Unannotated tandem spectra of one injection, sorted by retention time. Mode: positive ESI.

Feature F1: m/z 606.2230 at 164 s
mz  Relative intensity
606.2231  1.000
603.2060  0.165
590.1938  0.158
576.1955  0.228
463.0059  0.236
443.1417  0.205
416.1270  0.244
415.1355  0.268
397.1383  0.307
369.2227  0.189
367.2174  0.236
365.1882  0.362
349.2046  0.165
325.1594  0.299
323.1425  0.213
321.1269  0.244
308.1516  0.276
307.1526  0.473
297.1422  0.252
295.1545  0.236
293.1939  0.307
291.1263  0.220
281.1403  0.291
279.1354  0.433
267.1565  0.220
265.1272  0.260
251.1292  0.197
249.1118  0.236
217.0495  0.307
215.0795  0.252
211.0709  0.252
205.1045  0.244
199.0754  0.236
161.0611  0.252
156.0113  0.473

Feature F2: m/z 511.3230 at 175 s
mz  Relative intensity
509.2709  0.013
416.1676  0.018
351.1704  0.018
343.1050  0.013
342.1864  0.019
323.1484  0.020
318.1596  0.020
309.1112  0.016
301.1322  0.015
291.1923  0.018
289.1034  0.020
283.1232  0.017
280.1694  0.019
270.1868  0.018
269.1618  0.029
268.1614  0.154
267.1569  1.000
267.1048  0.025
267.0506  0.014
266.0651  0.019
265.1388  0.030
251.1243  0.018
233.1147  0.019
228.1730  0.021
207.0943  0.021
193.0916  0.018
182.0628  0.019
181.0819  0.018
181.0515  0.124
177.0507  0.021
176.0161  0.019
167.0669  0.027
140.0499  0.018
137.0557  0.015
133.1035  0.022
131.0437  0.018

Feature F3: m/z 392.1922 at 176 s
mz  Relative intensity
373.1984  0.051
313.9536  0.044
311.2776  0.049
299.9083  0.047
293.0779  0.051
279.0937  0.041
275.2445  0.047
266.0877  0.041
262.1532  0.084
261.1538  0.132
260.1520  1.000
257.2198  0.041
256.1032  0.048
243.1538  0.051
221.1141  0.041
218.0392  0.043
216.0501  0.041
195.0991  0.077
193.0857  0.102
177.0875  0.112
175.0778  0.048
172.0627  0.080
169.0558  0.044
167.0727  0.103
163.0358  0.044
155.0674  0.049
152.0494  0.063
151.0296  0.041
149.0562  0.051
149.0197  0.044
145.0499  0.045
143.0797  0.041
141.0887  0.047
137.0605  0.073
127.0823  0.041
123.0425  0.049

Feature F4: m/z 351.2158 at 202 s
mz  Relative intensity
351.2138  1.000
349.1993  0.071
349.1594  0.049
335.1861  0.046
334.2004  0.046
333.2075  0.088
331.1736  0.055
293.1736  0.099
291.1448  0.053
277.1059  0.092
265.8541  0.058
261.0251  0.056
258.2335  0.063
251.9234  0.062
251.1229  0.041
245.0862  0.065
243.9341  0.060
236.0956  0.071
235.0963  0.164
201.0860  0.056
197.9076  0.055
192.0984  0.055
182.0809  0.056
177.0985  0.063
167.0397  0.062
142.0770  0.078
110.0599  0.055
84.0799  0.058
83.0876  0.053

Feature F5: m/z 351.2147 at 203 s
mz  Relative intensity
351.2132  1.000
349.1955  0.233
336.2231  0.071
333.2054  0.233
333.1756  0.062
313.1253  0.074
293.1758  0.107
286.1310  0.074
277.1182  0.071
273.1411  0.081
270.0037  0.088
262.0591  0.083
251.1249  0.064
235.0901  0.150
234.0188  0.079
229.0513  0.086
211.0744  0.064
209.1149  0.069
184.0755  0.071
177.0005  0.083
175.0717  0.083
167.1016  0.083
163.0348  0.083
156.9805  0.079
149.0992  0.076
147.0851  0.095
139.0385  0.100
133.0995  0.076
109.0677  0.074
105.0539  0.090

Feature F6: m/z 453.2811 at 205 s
mz  Relative intensity
453.2829  1.000
451.2690  0.296
451.2313  0.375
436.2871  0.060
435.2632  0.133
433.2119  0.137
409.2823  0.075
409.1914  0.052
393.2229  0.060
393.1790  0.056
331.1594  0.069
327.0878  0.073
319.7854  0.067
303.0658  0.071
293.1339  0.056
279.1359  0.054
230.1236  0.067
224.9659  0.079
221.0404  0.071
197.0466  0.052
187.1516  0.084
182.0215  0.069
181.0506  0.090
158.9981  0.064
151.0029  0.073
122.1035  0.071
111.0780  0.069
95.0533  0.071
92.0581  0.069
85.0653  0.073

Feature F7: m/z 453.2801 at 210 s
mz  Relative intensity
453.2823  1.000
451.2668  0.401
451.2287  0.242
450.2825  0.068
436.2374  0.050
393.2153  0.081
387.1141  0.049
381.2203  0.049
371.1357  0.055
351.1781  0.056
333.1881  0.085
328.0896  0.049
320.0915  0.059
291.1075  0.049
283.1139  0.103
278.9243  0.046
277.1047  0.057
272.1447  0.047
249.1477  0.063
223.1147  0.046
216.1382  0.049
205.1199  0.060
192.0847  0.052
189.9818  0.047
181.0501  0.077
172.0076  0.050
161.0941  0.055
152.0840  0.050
137.1383  0.047
135.0752  0.049
123.0427  0.057
121.0955  0.053
114.1035  0.047
110.0703  0.059
95.0843  0.050
95.0532  0.060

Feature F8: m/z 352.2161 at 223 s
mz  Relative intensity
352.2198  1.000
350.1291  0.085
349.1954  0.156
333.2014  0.388
306.0787  0.096
295.1511  0.099
288.2806  0.094
265.1013  0.085
238.1033  0.108
178.1282  0.085
159.1210  0.085
154.9386  0.113
149.0974  0.094
120.8983  0.094
105.0702  0.085

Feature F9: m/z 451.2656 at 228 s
mz  Relative intensity
451.2663  1.000
449.2520  0.579
449.2122  0.115
435.2622  0.158
433.2589  0.142
433.2190  0.090
407.2322  0.087
405.2754  0.109
393.2247  0.117
368.0998  0.096
336.1464  0.107
335.1460  0.090
328.2377  0.090
311.1375  0.098
309.1595  0.096
295.1581  0.178
277.1424  0.085
274.1788  0.117
272.1021  0.096
271.1717  0.093
251.1281  0.178
247.1341  0.096
237.1488  0.093
223.1118  0.087
221.1157  0.093
207.0945  0.117
198.0899  0.093
193.1269  0.101
191.0704  0.107
185.1329  0.087
179.0730  0.085
151.0372  0.128
135.0748  0.085
133.1082  0.112
127.0816  0.087
126.1011  0.104

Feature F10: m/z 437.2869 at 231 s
mz  Relative intensity
437.2848  1.000
435.2690  0.223
435.2312  0.430
421.2779  0.092
421.2364  0.068
419.2713  0.090
418.2464  0.070
398.3138  0.079
378.2478  0.079
377.2261  0.113
377.1868  0.047
359.6930  0.088
357.1324  0.063
337.1950  0.077
333.1313  0.052
327.1597  0.068
305.1111  0.083
278.1533  0.077
251.1538  0.056
237.0997  0.074
216.0796  0.068
215.1448  0.086
211.0926  0.045
207.1058  0.047
191.0639  0.081
179.0750  0.059
176.1061  0.079
173.1037  0.068
167.0631  0.068
165.1304  0.072
161.0537  0.072
147.1185  0.061
144.1353  0.070
140.0595  0.079
125.0633  0.068
123.0449  0.104

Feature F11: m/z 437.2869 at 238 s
mz  Relative intensity
437.2855  1.000
435.2732  0.300
435.2393  0.273
435.1967  0.052
420.2771  0.084
419.2805  0.114
391.2077  0.053
375.0940  0.056
363.2179  0.059
351.1782  0.073
347.1890  0.050
321.1646  0.066
319.1517  0.062
305.0902  0.052
284.1839  0.058
281.1372  0.052
259.0952  0.050
252.1544  0.052
227.0915  0.052
225.1122  0.058
219.0699  0.050
209.1342  0.062
201.1211  0.053
185.1058  0.061
184.0830  0.053
175.1185  0.092
169.0534  0.050
163.1174  0.052
151.0714  0.048
141.0889  0.072
139.0479  0.048
135.0822  0.059
125.0923  0.053
123.0825  0.053
123.0439  0.052
95.0482  0.062

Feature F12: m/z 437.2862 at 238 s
mz  Relative intensity
437.2859  1.000
435.2689  0.355
434.2474  0.059
419.2722  0.201
418.2646  0.092
417.2509  0.043
401.2780  0.053
379.2078  0.061
377.2250  0.111
351.1819  0.078
324.0622  0.059
321.1740  0.057
319.1436  0.043
318.1918  0.064
284.1906  0.066
251.1781  0.074
251.1308  0.061
249.1394  0.051
230.1689  0.066
226.1262  0.061
222.1223  0.059
203.0932  0.074
193.0852  0.059
181.0827  0.088
173.0827  0.062
163.0742  0.059
161.0597  0.057
134.1082  0.049
132.0511  0.059
123.0396  0.045
121.0670  0.061
116.0068  0.072
107.0431  0.059
106.0380  0.072

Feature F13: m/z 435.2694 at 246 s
mz  Relative intensity
435.2708  1.000
433.2544  0.174
433.2139  0.145
419.2039  0.067
418.2675  0.101
417.2601  0.170
402.2205  0.071
401.2223  0.100
378.1868  0.063
377.2271  0.107
377.1964  0.063
335.1858  0.087
333.0899  0.062
319.1510  0.158
317.1411  0.071
245.1387  0.203
235.1411  0.063
233.1087  0.062
231.1231  0.112
227.1299  0.212
225.0075  0.067
213.1107  0.118
210.1231  0.062
173.9614  0.063
171.1016  0.067
166.0939  0.060
157.0850  0.129
154.0931  0.062
125.0961  0.071
122.0682  0.060
121.0648  0.121
117.0730  0.060
109.0344  0.060
94.0673  0.063
93.1061  0.063
81.1082  0.074

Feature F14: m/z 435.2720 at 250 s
mz  Relative intensity
435.2702  1.000
433.2615  0.151
433.2189  0.103
419.2345  0.059
417.2604  0.157
377.2380  0.160
375.2059  0.084
347.2188  0.071
317.1542  0.062
297.1836  0.057
294.1395  0.071
291.1913  0.082
291.1484  0.068
269.1242  0.073
263.0723  0.060
251.0961  0.121
231.1246  0.073
226.0813  0.091
213.1186  0.059
203.0932  0.059
194.1298  0.101
191.1100  0.068
183.0469  0.059
173.1063  0.075
165.0838  0.064
154.0971  0.060
152.1135  0.060
143.0666  0.064
142.0984  0.071
139.0801  0.059
137.0427  0.071
131.0506  0.064
125.0945  0.060
123.0427  0.105
98.1023  0.064
78.0193  0.064

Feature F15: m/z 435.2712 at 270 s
mz  Relative intensity
435.2715  1.000
433.2565  0.107
433.2104  0.061
432.2906  0.038
427.3857  0.038
424.8248  0.039
389.1855  0.041
337.1656  0.050
333.2075  0.037
319.1942  0.038
309.0962  0.043
302.6808  0.038
301.0980  0.032
297.1133  0.041
287.0680  0.047
277.2107  0.042
266.1496  0.064
249.1458  0.032
249.0301  0.046
245.1390  0.055
227.1369  0.046
209.1888  0.038
209.1168  0.038
209.0966  0.039
196.0935  0.053
184.0829  0.039
178.0086  0.042
175.1111  0.041
157.0927  0.044
137.0309  0.041
131.0528  0.041
125.0975  0.048
125.0718  0.038
124.0783  0.038
111.0817  0.050
107.0534  0.041

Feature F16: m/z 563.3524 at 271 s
mz  Relative intensity
563.3528  1.000
561.3381  0.448
561.2629  0.095
491.2335  0.071
490.2806  0.071
465.2411  0.080
449.2779  0.131
447.2690  0.153
417.3018  0.073
403.2131  0.109
375.2442  0.075
371.1624  0.086
345.1435  0.093
307.1342  0.086
295.1648  0.073
257.1050  0.071
239.0568  0.093
235.1411  0.082
231.0427  0.071
224.0973  0.082
223.1324  0.071
219.1346  0.075
219.0816  0.080
217.1423  0.078
208.8663  0.082
191.1416  0.086
185.0623  0.082
181.1255  0.091
169.1284  0.084
168.0269  0.071
167.0242  0.078
162.0661  0.091
155.1104  0.086
151.0749  0.073
121.0643  0.080
93.0696  0.144

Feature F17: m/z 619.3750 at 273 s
mz  Relative intensity
619.3790  0.129
617.3319  0.084
602.0217  0.061
558.0162  0.413
541.0057  0.079
540.0057  1.000
538.0132  0.051
496.0011  0.055
494.0027  0.055
478.9867  0.066
477.9891  0.474
475.9941  0.266
457.9802  0.049
455.9857  0.199
415.9753  0.215
414.9710  0.054
413.9775  0.233
411.9864  0.062
393.9715  0.281
373.9649  0.045
354.9395  0.046
353.9538  0.058
352.9441  0.075
351.9619  0.111
333.9527  0.063
331.9539  0.093
329.9517  0.082
311.9533  0.051
292.9240  0.052
291.9379  0.084
289.9440  0.135
287.9449  0.100
274.9345  0.049
269.9390  0.094
250.9098  0.050
232.9214  0.049

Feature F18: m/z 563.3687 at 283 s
mz  Relative intensity
563.3656  1.000
561.3417  0.389
560.3277  0.099
548.3743  0.110
545.3371  0.088
481.3050  0.088
454.3102  0.085
448.2733  0.153
447.2726  0.159
402.2222  0.085
393.2348  0.088
386.2253  0.090
385.2066  0.090
381.2431  0.121
365.2799  0.140
336.1755  0.090
335.1841  0.090
329.1077  0.090
321.1182  0.096
307.1494  0.085
269.1877  0.088
267.1285  0.101
250.1062  0.090
243.1448  0.115
235.0995  0.093
228.0107  0.088
214.1082  0.104
205.1218  0.082
195.1342  0.082
163.1043  0.096
151.1154  0.082
140.0697  0.093
137.0613  0.088
123.0780  0.093
121.0999  0.082
112.0838  0.082

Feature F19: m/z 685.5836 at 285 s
mz  Relative intensity
682.3481  0.056
642.3887  0.059
622.0649  0.059
544.6453  0.054
485.2582  0.056
445.2847  0.056
445.1629  0.059
419.3055  0.066
397.0192  0.054
381.2405  0.072
380.2460  0.058
365.2781  0.140
353.2175  0.101
351.2155  0.056
343.2941  0.133
326.0758  0.047
315.2397  0.052
299.1436  0.065
277.1379  0.065
274.2810  0.059
269.9677  0.052
251.1403  0.065
243.1157  0.068
241.2330  0.319
240.2333  1.000
240.1297  0.058
229.1548  0.087
218.0248  0.052
211.0971  0.061
199.1479  0.052
171.0999  0.063
155.8622  0.056
148.0806  0.065
140.0713  0.066
137.0963  0.058
99.0434  0.052

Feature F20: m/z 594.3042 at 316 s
mz  Relative intensity
592.3532  0.081
443.0631  0.073
415.2299  0.097
407.2005  0.067
396.1624  0.069
387.2423  0.087
379.2088  0.079
363.2177  0.071
329.1397  0.161
313.1257  0.075
312.1277  0.171
311.2192  0.075
311.1267  1.000
266.1659  0.071
265.1046  0.067
256.1289  0.083
241.1491  0.065
229.2422  0.069
227.1274  0.192
225.1061  0.101
211.0922  0.071
203.1079  0.095
192.9551  0.089
189.1089  0.093
175.0738  0.071
171.0998  0.093
169.0848  0.067
159.0783  0.139
142.9372  0.304
138.0674  0.089
137.0590  0.103
123.0802  0.071
117.0817  0.069
97.1008  0.119
95.0144  0.081
92.0446  0.065

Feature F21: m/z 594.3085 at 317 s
mz  Relative intensity
591.3549  0.080
589.2753  0.073
556.3098  0.080
443.0822  0.078
436.0335  0.065
419.2854  0.073
409.1808  0.092
389.2210  0.067
373.1025  0.065
369.2275  0.086
329.1342  0.103
327.1956  0.113
312.1330  0.157
311.1262  1.000
291.1366  0.071
269.1469  0.073
238.1340  0.078
238.0818  0.084
228.1287  0.076
227.1274  0.088
209.0823  0.067
207.0988  0.078
193.1184  0.067
190.1143  0.073
183.0603  0.113
162.0636  0.080
155.1097  0.071
151.1178  0.082
151.0395  0.084
142.9396  0.419
135.0798  0.096
132.0922  0.065
119.0862  0.069
113.0571  0.094
107.0781  0.073
89.0579  0.094

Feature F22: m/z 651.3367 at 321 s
mz  Relative intensity
649.3111  0.104
609.3361  0.033
595.2755  0.029
564.3161  0.029
524.0144  0.030
459.0041  0.033
437.1989  0.029
402.2357  0.030
397.2454  0.036
381.3020  0.030
340.1326  0.031
339.1123  0.094
338.1079  0.255
337.2275  0.030
337.1043  1.000
335.2164  0.037
335.1778  0.032
331.1855  0.034
325.2140  0.033
306.1555  0.030
256.1322  0.028
244.0679  0.028
243.1759  0.035
229.1127  0.033
227.1275  0.065
223.0969  0.035
219.1053  0.028
191.1098  0.029
188.1582  0.032
151.0739  0.032
149.0918  0.029
143.1087  0.028
125.0582  0.031
113.0593  0.033
95.0862  0.031
59.9326  0.028

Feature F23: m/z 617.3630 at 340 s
mz  Relative intensity
615.3943  0.215
581.3260  0.236
558.0154  0.283
540.0015  0.896
519.3339  0.183
517.3344  0.209
477.9913  0.398
455.9876  0.241
429.2485  0.251
423.3362  0.178
419.2569  0.178
415.9915  0.178
413.9674  0.236
403.2092  0.183
397.2208  0.414
393.9755  0.225
391.2177  0.194
366.2031  0.178
352.9483  0.209
331.9569  0.178
327.2028  0.199
297.1869  0.230
289.9297  0.178
260.9415  0.194
227.1306  1.000
209.1183  0.246
189.1135  0.565
182.9687  0.183
173.1422  0.225
171.1024  0.335
165.1047  0.215
153.0900  0.382
151.0776  0.178
125.0954  0.194
109.1051  0.262
101.0592  0.188

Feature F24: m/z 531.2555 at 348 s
mz  Relative intensity
531.2566  1.000
529.3387  0.077
471.3261  0.048
456.2094  0.044
451.3069  0.073
443.2027  0.057
411.3054  0.191
400.1718  0.045
373.2410  0.047
358.2365  0.047
331.1845  0.049
317.1872  0.045
293.1736  0.045
291.1958  0.044
283.1038  0.044
273.1002  0.054
249.1566  0.041
245.1455  0.044
241.1521  0.047
228.1430  0.047
227.1304  0.044
224.2077  0.044
215.1059  0.047
199.0331  0.042
196.1438  0.047
189.1202  0.067
176.9819  0.044
166.0605  0.049
165.0894  0.051
151.0689  0.048
142.9292  0.044
139.0713  0.051
133.0989  0.044
126.1032  0.060
124.0872  0.049
93.0716  0.083

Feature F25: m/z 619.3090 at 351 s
mz  Relative intensity
619.3090  1.000
558.0164  0.182
541.0083  0.062
540.0061  0.381
539.3519  0.023
499.3577  0.071
477.9861  0.135
475.9919  0.118
457.9842  0.036
455.9849  0.075
415.9720  0.084
413.9789  0.056
393.9695  0.126
354.9439  0.024
351.9632  0.043
349.9682  0.042
336.9526  0.021
333.9546  0.022
331.9547  0.041
329.9586  0.031
311.9380  0.021
309.9503  0.027
297.2453  0.021
291.9461  0.041
290.9272  0.035
289.9436  0.035
287.9510  0.027
274.9276  0.022
269.9971  0.028
269.9374  0.039
254.9225  0.021
249.1169  0.033
191.9595  0.022
189.1106  0.021
168.0024  0.022
125.9946  0.023

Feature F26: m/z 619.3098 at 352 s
mz  Relative intensity
619.3079  1.000
617.3893  0.019
558.0151  0.099
541.0042  0.029
540.3383  0.018
540.0046  0.340
539.3553  0.019
501.3661  0.018
500.3627  0.030
499.3597  0.070
478.9993  0.023
477.9882  0.119
475.9924  0.083
457.9817  0.021
455.9851  0.107
415.9703  0.096
413.9782  0.063
397.2223  0.041
393.9714  0.061
391.9715  0.018
373.9643  0.026
353.9547  0.058
351.9574  0.039
333.9515  0.033
331.9543  0.055
291.9359  0.021
290.9308  0.025
289.9447  0.040
269.9388  0.021
248.9862  0.020
247.9344  0.033
227.1324  0.018
192.1094  0.020
189.1141  0.017
133.0889  0.031
125.9902  0.028

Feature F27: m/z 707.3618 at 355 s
mz  Relative intensity
707.3610  1.000
705.4631  0.028
607.4324  0.089
606.4330  0.038
605.4170  0.073
525.3040  0.036
521.3414  0.042
465.2913  0.031
460.3358  0.033
460.2077  0.031
443.2361  0.034
435.2769  0.038
385.2921  0.029
364.2772  0.027
349.1558  0.028
341.2684  0.030
313.1885  0.029
311.2180  0.036
308.1706  0.028
277.1477  0.038
267.2097  0.030
227.1256  0.036
212.8859  0.032
211.1375  0.028
203.1158  0.032
193.1708  0.027
193.1234  0.030
184.0756  0.100
183.1034  0.027
179.1060  0.028
169.1983  0.027
165.0940  0.034
161.1369  0.029
149.1319  0.028
135.1144  0.029
107.0857  0.038

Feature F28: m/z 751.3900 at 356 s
mz  Relative intensity
751.3890  1.000
749.4397  0.165
748.3950  0.080
652.4462  0.082
651.4586  0.203
651.4046  0.080
650.4498  0.103
649.4595  0.078
487.2206  0.100
478.1685  0.071
443.2045  0.167
434.2679  0.065
429.3219  0.069
421.2212  0.092
399.1963  0.062
380.2176  0.065
373.1485  0.067
368.2026  0.062
342.2659  0.082
341.2691  0.132
337.2465  0.063
303.0966  0.069
301.2101  0.065
287.1760  0.062
287.1523  0.062
285.2388  0.076
279.2336  0.091
228.1128  0.078
215.0269  0.063
211.0622  0.062
199.1534  0.060
191.1060  0.062
188.0461  0.062
167.1106  0.118
154.1019  0.074
115.0819  0.063

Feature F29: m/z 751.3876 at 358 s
mz  Relative intensity
751.3868  1.000
749.4388  0.181
749.3957  0.107
678.3370  0.053
651.4606  0.119
650.4536  0.117
650.3369  0.049
649.4417  0.076
625.0779  0.052
593.3476  0.046
526.2911  0.046
481.2187  0.055
474.2313  0.046
455.9965  0.053
437.1996  0.055
430.3178  0.050
429.3151  0.058
369.2618  0.050
363.2744  0.053
359.2191  0.052
348.2470  0.050
339.1796  0.056
313.1884  0.056
313.1391  0.046
312.1884  0.059
297.1730  0.047
283.1942  0.046
275.1970  0.049
249.1118  0.055
223.1681  0.050
219.0845  0.049
193.1210  0.077
175.1102  0.052
149.0943  0.089
109.1050  0.056
87.0938  0.046

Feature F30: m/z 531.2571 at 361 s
mz  Relative intensity
531.2559  1.000
529.3466  0.036
529.3005  0.039
496.3093  0.053
451.3030  0.133
427.3208  0.039
418.2585  0.053
415.2664  0.063
412.3113  0.039
412.2769  0.056
411.3090  0.107
408.2997  0.063
361.2469  0.068
346.1248  0.056
339.1570  0.038
324.2127  0.056
321.2399  0.043
317.2158  0.036
310.1266  0.065
263.2391  0.048
259.1302  0.038
249.1434  0.061
249.1059  0.041
235.1015  0.053
201.1623  0.051
199.1507  0.058
193.0519  0.056
159.0809  0.053
133.0966  0.060
121.0998  0.051
107.0837  0.046
97.0930  0.051
95.0843  0.085

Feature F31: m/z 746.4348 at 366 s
mz  Relative intensity
744.3949  0.039
743.4327  0.043
743.3799  0.052
651.4469  0.129
650.4535  0.256
650.3270  0.044
649.4482  1.000
581.3211  0.039
505.3390  0.046
455.3208  0.047
432.6800  0.039
415.2308  0.041
402.2540  0.036
383.1849  0.051
337.2387  0.037
323.1592  0.040
310.7370  0.035
310.0598  0.042
271.2354  0.043
268.1546  0.036
267.1544  0.037
255.1482  0.035
251.1711  0.043
243.2906  0.052
227.1271  0.050
216.1234  0.035
211.1491  0.049
207.1116  0.039
204.1275  0.044
190.1300  0.035
186.1045  0.039
184.0802  0.037
171.2040  0.037
150.0987  0.039
111.0797  0.036
77.0373  0.035

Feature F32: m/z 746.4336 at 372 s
mz  Relative intensity
743.4087  0.035
727.4335  0.032
652.4399  0.033
651.4564  0.060
650.6281  0.042
650.4539  0.276
649.4477  1.000
563.3274  0.038
561.3412  0.036
459.2171  0.035
415.2283  0.031
353.2559  0.034
337.2314  0.033
295.2263  0.046
281.1904  0.036
277.2234  0.035
275.2041  0.049
271.1172  0.039
257.2551  0.031
256.0587  0.038
245.1224  0.036
242.1644  0.030
233.1117  0.033
227.1982  0.111
227.1253  0.041
227.1058  0.039
213.1107  0.042
191.1060  0.030
189.1087  0.056
177.1276  0.040
165.1277  0.043
155.1435  0.031
151.1118  0.030
105.0681  0.036
99.0790  0.030
97.1008  0.030

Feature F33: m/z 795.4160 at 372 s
mz  Relative intensity
795.4127  1.000
793.5260  0.117
793.4496  0.062
793.3825  0.079
792.4615  0.046
792.3998  0.060
751.4010  0.042
695.4843  0.206
694.4735  0.140
693.4633  0.065
665.3790  0.065
636.4160  0.067
619.3356  0.058
566.3943  0.065
562.2172  0.060
479.2578  0.060
455.2248  0.044
451.2728  0.075
447.2328  0.054
431.2595  0.052
391.1944  0.054
337.1776  0.056
275.2017  0.060
273.1459  0.073
259.1815  0.058
251.1559  0.058
235.1380  0.058
228.2030  0.060
227.1238  0.112
183.1061  0.058
175.1137  0.058
159.1210  0.063
139.1041  0.065

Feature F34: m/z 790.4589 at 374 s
mz  Relative intensity
734.3908  0.111
695.5693  0.082
695.4811  0.232
694.4753  0.390
693.4753  1.000
647.3542  0.100
591.2878  0.090
535.3158  0.079
521.1686  0.116
497.2944  0.082
479.3493  0.084
451.2377  0.079
448.3699  0.100
437.2859  0.092
435.2409  0.084
427.2116  0.135
413.1910  0.111
402.2738  0.079
349.1767  0.087
341.1888  0.098
293.1949  0.100
288.9572  0.095
263.1819  0.079
219.2201  0.082
205.0817  0.082
181.1120  0.106
177.1113  0.095
165.1021  0.100
163.1504  0.092
135.0797  0.100
125.1001  0.095
121.0998  0.095
99.0037  0.090
95.0839  0.084
94.0752  0.082
91.0614  0.082

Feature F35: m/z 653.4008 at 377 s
mz  Relative intensity
653.4014  1.000
651.4152  0.144
651.3774  0.094
650.4193  0.067
635.3974  0.079
621.4166  0.067
617.3105  0.071
610.3640  0.082
609.3614  0.126
449.3012  0.100
443.2492  0.073
429.2445  0.071
337.1999  0.071
303.2111  0.077
294.1563  0.063
276.1309  0.069
251.1252  0.067
241.1552  0.079
235.1440  0.063
205.1173  0.065
201.1283  0.113
195.0993  0.063
185.0992  0.071
184.0709  0.193
175.1164  0.069
161.1345  0.063
159.1185  0.088
155.1367  0.073
151.1374  0.065
151.1129  0.096
133.1012  0.080
133.0828  0.071
125.0944  0.071
109.0650  0.069
107.0886  0.065
102.0667  0.086

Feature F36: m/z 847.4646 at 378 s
mz  Relative intensity
847.4654  1.000
845.4927  0.036
842.4873  0.035
685.4193  0.048
659.3562  0.046
659.3126  0.038
640.2956  0.037
592.2426  0.061
591.2258  0.114
591.1526  0.043
552.3640  0.039
543.3122  0.036
503.2936  0.048
484.3621  0.043
483.3627  0.034
471.2302  0.065
467.2365  0.034
449.2520  0.037
419.2855  0.037
413.3167  0.035
392.0982  0.042
351.1706  0.034
323.0448  0.038
315.2007  0.041
296.2881  0.052
293.2179  0.035
279.2337  0.036
275.1655  0.036
247.1491  0.043
245.1384  0.074
241.1120  0.052
189.1237  0.063
175.1081  0.034
173.1220  0.035
153.0891  0.052
97.0989  0.036

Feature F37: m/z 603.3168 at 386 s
mz  Relative intensity
603.3142  1.000
601.4108  0.046
523.3591  0.059
484.3657  0.046
483.3640  0.135
401.2233  0.049
376.2440  0.059
368.0919  0.061
358.1046  0.072
345.1685  0.097
335.1283  0.057
307.1509  0.059
284.1838  0.061
267.1216  0.038
249.1471  0.049
235.0984  0.065
227.1261  0.122
221.1369  0.049
215.1292  0.067
189.1083  0.059
173.1343  0.101
173.1186  0.053
155.1048  0.063
147.1099  0.049
133.0857  0.065
131.0871  0.089
129.0724  0.059
125.1000  0.057
123.0803  0.063
107.0452  0.063
105.0681  0.061

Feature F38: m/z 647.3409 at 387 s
mz  Relative intensity
647.3391  1.000
645.3901  0.059
644.7123  0.033
587.3578  0.027
562.3301  0.026
560.0993  0.025
531.3976  0.030
528.3973  0.025
527.3900  0.039
417.3142  0.026
415.2285  0.025
363.2179  0.027
356.2266  0.028
355.2538  0.025
349.1620  0.030
335.1708  0.028
319.2192  0.035
317.2475  0.032
317.1660  0.026
301.1756  0.027
263.1885  0.031
251.1781  0.036
227.1094  0.026
203.1159  0.027
201.1284  0.040
192.1206  0.026
191.1089  0.030
189.0992  0.026
171.1108  0.025
168.1173  0.027
159.1232  0.025
157.0653  0.028
143.0709  0.027
139.0737  0.030
127.1138  0.027
83.0894  0.029

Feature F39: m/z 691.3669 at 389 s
mz  Relative intensity
691.3662  1.000
689.4282  0.096
689.3940  0.044
689.3568  0.038
591.4818  0.031
589.4284  0.039
571.4172  0.061
504.3046  0.038
483.2247  0.040
458.1297  0.032
416.2797  0.031
404.2791  0.031
393.3255  0.035
393.2939  0.038
377.2607  0.031
369.1701  0.032
351.2302  0.052
337.1583  0.035
326.2165  0.037
315.2961  0.031
274.1467  0.031
261.1796  0.035
255.2405  0.034
247.1419  0.036
210.1260  0.032
199.1366  0.034
199.1063  0.035
184.0810  0.034
178.1059  0.032
177.1122  0.033
167.1118  0.036
166.1016  0.034
135.1168  0.078
133.0885  0.060
119.0703  0.034
95.0726  0.036

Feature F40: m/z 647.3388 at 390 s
mz  Relative intensity
647.3402  1.000
645.3942  0.097
589.3865  0.040
589.2704  0.040
567.5088  0.045
528.3972  0.041
527.4025  0.048
489.2878  0.041
450.2316  0.036
425.2806  0.045
387.1689  0.035
377.2026  0.035
333.2280  0.035
327.2028  0.035
325.1994  0.042
323.1986  0.041
318.2094  0.040
301.1445  0.041
288.1454  0.044
281.1525  0.036
265.1078  0.040
227.1294  0.052
201.1368  0.036
193.0463  0.035
189.1129  0.087
175.1111  0.039
153.0920  0.036
148.1193  0.035
133.1081  0.038
133.0851  0.059
132.0899  0.039
123.1178  0.062
107.0802  0.044
105.0008  0.041
95.0826  0.038
81.0723  0.035

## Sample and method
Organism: Homo sapiens
MS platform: maXis
Preparation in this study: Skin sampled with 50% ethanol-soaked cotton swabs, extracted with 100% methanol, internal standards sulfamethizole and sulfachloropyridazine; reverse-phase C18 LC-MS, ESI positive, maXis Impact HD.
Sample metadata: extract: methanol 100%; treatment: immunosuppressant therapy after organ transplant; clinical group: transplant recipients, chronic illness; method: reverse phase C18, ESI positive, maXis Impact HD; time: lab visit; material: hand skin swab; side: Left
Data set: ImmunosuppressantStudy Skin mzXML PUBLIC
